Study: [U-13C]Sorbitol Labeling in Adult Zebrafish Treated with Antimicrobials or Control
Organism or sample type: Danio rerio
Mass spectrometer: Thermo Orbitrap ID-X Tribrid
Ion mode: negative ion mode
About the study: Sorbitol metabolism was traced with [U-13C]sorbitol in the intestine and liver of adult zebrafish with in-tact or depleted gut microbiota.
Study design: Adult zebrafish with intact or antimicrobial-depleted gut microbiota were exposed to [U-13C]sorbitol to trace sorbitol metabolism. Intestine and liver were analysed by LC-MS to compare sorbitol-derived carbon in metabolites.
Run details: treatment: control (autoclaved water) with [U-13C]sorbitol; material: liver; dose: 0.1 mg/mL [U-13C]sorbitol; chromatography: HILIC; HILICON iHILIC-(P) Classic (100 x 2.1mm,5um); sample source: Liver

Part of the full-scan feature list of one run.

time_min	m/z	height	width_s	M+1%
0.23	162.940	3.5e3	45	-
0.23	109.041	3.2e3	6	-
0.23	362.970	2.8e3	23	-
0.23	114.019	2.7e3	5	-
0.25	101.061	1.2e4	9	-
0.25	116.973	2.6e3	2	-
0.26	248.973	1.2e4	35	-
0.27	120.038	2.7e4	15	7
0.27	82.041	3.7e3	14	-
0.27	74.025	2.6e3	4	-
0.28	114.936	1.4e4	14	-
0.28	141.020	1.1e4	22	-
0.28	85.029	3.2e3	28	-
0.28	106.041	2.9e3	16	-
0.29	89.024	7.6e4	9	-
0.29	141.019	9.7e3	13	-
0.30	115.040	3.3e3	6	-
0.31	89.025	7.7e4	2	-
0.31	98.025	3.9e3	27	-
0.33	116.072	9.7e3	21	-
0.33	223.020	3.6e3	17	-
0.33	143.021	3.6e3	39	-
0.33	158.940	3.1e3	5	-
0.33	131.035	2.7e3	4	-
0.36	113.989	3.1e3	7	-
0.36	122.025	2.6e3	13	-
0.38	136.892	3.1e4	24	-
0.39	158.939	7.0e3	41	-
0.39	125.024	2.9e3	25	-
0.40	161.913	1.2e4	34	-
0.40	146.969	6.1e3	63	-
0.42	135.895	7.7e3	42	-
0.42	137.892	2.7e3	33	-
0.43	99.006	4.2e3	33	-
0.43	132.900	3.2e3	41	-
0.44	82.041	3.4e3	2	-
0.44	201.906	2.9e3	28	-
0.45	88.004	3.2e3	5	-
0.46	114.936	1.0e4	2	-
0.46	127.002	3.2e3	5	-
0.46	166.054	2.8e3	33	-
0.47	135.045	2.6e3	35	-
0.49	124.984	4.2e3	59	-
0.49	231.943	3.8e3	19	-
0.50	120.038	2.4e4	6	-
0.50	87.004	2.6e3	5	-
0.53	114.936	8.5e3	9	-
0.53	194.905	5.2e3	46	-
0.53	116.973	2.7e3	4	-
0.55	89.024	8.2e4	10	2
0.56	121.944	2.9e3	10	-
0.59	68.996	4.0e4	4	-
0.59	146.025	1.3e4	73	-
0.61	109.041	3.0e3	2	-
0.61	111.020	2.9e3	4	-
0.63	148.970	2.6e3	36	-
0.65	117.929	4.2e3	17	-
0.65	115.077	3.0e3	4	-
0.66	87.009	8.9e3	64	-
0.68	111.020	5.1e3	65	-
0.68	209.949	2.9e3	39	-
0.68	102.056	2.6e3	4	-
0.69	75.009	3.6e3	6	-
0.69	98.025	2.9e3	5	-
0.70	172.959	2.6e3	8	-
0.73	182.989	7.7e4	41	-
0.73	141.020	1.0e4	49	-
0.74	112.052	2.2e4	53	4
0.75	134.895	8.9e4	15	-
0.75	114.936	8.3e3	8	-
0.76	101.024	9.8e3	64	-
0.78	120.039	2.2e4	4	-
0.79	151.043	5.6e3	12	-
0.80	182.989	7.8e4	5	-
0.85	116.072	9.7e3	43	-
0.85	135.045	3.2e3	34	-
0.86	95.025	3.2e3	34	-
0.87	114.936	8.4e3	20	-
0.88	116.929	5.1e4	6	-
0.89	118.993	2.4e4	10	-
0.89	121.031	5.1e3	29	-
0.90	151.043	4.6e3	7	-
0.91	121.944	3.4e3	30	-
0.91	88.041	2.8e3	4	-
0.92	76.970	6.0e3	34	-
0.93	182.989	8.2e4	5	-
0.95	151.043	4.4e3	4	18
0.95	117.019	3.6e3	65	-
0.95	166.054	2.8e3	16	-
0.96	74.025	3.0e3	25	-
0.97	94.981	7.3e4	57	-
0.98	134.866	3.5e3	17	-
0.98	155.005	2.7e3	5	-
1.01	89.024	8.2e4	28	-
1.01	121.031	4.5e3	6	-
1.01	131.035	4.0e3	15	-
1.01	166.054	3.1e3	7	-
1.03	143.991	9.6e3	67	-
1.04	87.003	3.7e3	42	-
1.04	156.005	2.9e3	38	-
1.05	88.040	7.7e3	65	-
1.05	141.020	7.2e3	42	-
1.06	103.040	2.2e4	66	-
1.06	128.035	7.8e3	74	-
1.07	94.981	7.2e4	10	-
1.07	99.020	8.2e3	65	-
1.07	156.001	6.9e3	74	-
1.07	113.989	2.9e3	24	-
1.07	166.054	2.6e3	6	-
1.10	116.972	4.6e3	20	-
1.10	88.004	2.9e3	5	-
1.11	73.030	4.8e4	17	-
1.11	119.947	1.0e4	63	-
1.12	102.056	5.5e3	31	-
1.13	114.936	8.8e3	2	-
1.14	119.948	3.3e3	3	-
1.14	110.025	2.7e3	38	-
1.15	89.024	7.8e4	2	1
1.16	114.936	7.8e3	8	-
1.16	191.107	3.3e3	12	-
1.16	111.020	2.9e3	5	-
1.17	356.171	5.7e3	5	-
1.17	159.066	4.0e3	12	-
1.17	219.175	2.8e3	9	-
1.18	89.024	6.9e4	5	-
1.18	243.009	7.1e3	36	-
1.18	160.935	3.7e3	5	-
1.19	298.943	4.9e4	3	-
1.19	865.502	4.6e4	4	55
1.19	489.277	1.1e4	4	30
1.19	317.139	7.2e3	4	-
1.19	179.046	5.8e3	8	-
1.19	701.512	4.7e3	4	53
1.19	507.315	4.1e3	4	29
1.19	114.936	3.6e3	2	-
1.19	525.325	2.6e3	4	-
1.19	75.009	2.6e3	7	-
1.20	747.497	9.4e3	4	38
1.20	319.158	5.8e3	5	-
1.20	441.224	5.8e3	7	-
1.20	465.304	4.5e3	5	33
1.20	294.181	4.4e3	4	-
1.20	285.116	3.8e3	4	-
1.20	321.210	3.2e3	3	-
1.21	279.164	7.2e4	5	8
1.21	773.534	1.1e4	4	55
1.21	747.518	6.1e3	4	52
1.21	771.519	5.5e3	4	52
1.21	352.213	4.5e3	7	-
1.21	271.173	4.0e3	4	-
1.22	651.520	1.5e4	4	41
1.22	719.466	1.0e4	4	42
1.22	723.520	5.1e3	6	-
1.22	154.087	4.0e3	8	-
1.22	745.504	2.9e3	3	-
1.22	681.567	2.7e3	3	-
1.23	239.060	7.6e4	5	-
1.23	699.521	2.9e4	4	42
1.23	249.149	2.5e4	4	13
1.23	653.536	1.4e4	4	46
1.23	589.415	1.3e4	4	-
1.23	677.536	7.8e3	4	-
1.23	725.536	7.1e3	3	48
1.23	673.506	6.3e3	3	47
1.23	727.551	5.9e3	3	45
1.23	675.520	5.6e3	5	-
1.23	679.551	5.5e3	3	36
1.23	627.520	5.1e3	3	31
1.23	703.552	4.7e3	3	55
1.23	349.205	4.5e3	6	-
1.23	315.137	4.5e3	5	-
1.23	529.462	4.0e3	6	-
1.23	596.526	4.0e3	7	-
1.23	724.523	3.8e3	3	-
1.23	263.132	3.0e3	3	-
1.24	165.041	7.3e4	4	-
1.24	313.078	3.9e4	5	-
1.24	314.078	7.9e3	3	-
1.24	240.059	7.7e3	3	-
1.24	167.037	4.5e3	5	-
1.24	388.177	3.5e3	6	-
1.24	353.342	3.2e3	2	-
1.24	325.310	2.9e3	2	-
1.24	142.051	2.7e3	5	-
1.24	157.050	2.6e3	16	-
1.25	255.160	2.7e4	4	16
1.25	241.056	7.5e3	3	-
1.25	295.191	7.0e3	15	-
1.25	173.423	4.8e3	3	-
1.25	367.358	4.2e3	4	-
1.25	261.026	2.3e4	3	-
1.25	239.067	1.6e4	7	-
1.25	202.079	1.2e4	18	-
1.25	339.327	1.0e4	4	-
1.25	434.237	9.6e3	4	-
1.25	407.247	7.6e3	5	-
1.25	606.411	5.7e3	9	-
1.25	96.970	5.5e3	4	-
1.25	101.025	3.8e3	9	-
1.25	135.971	3.5e3	6	-
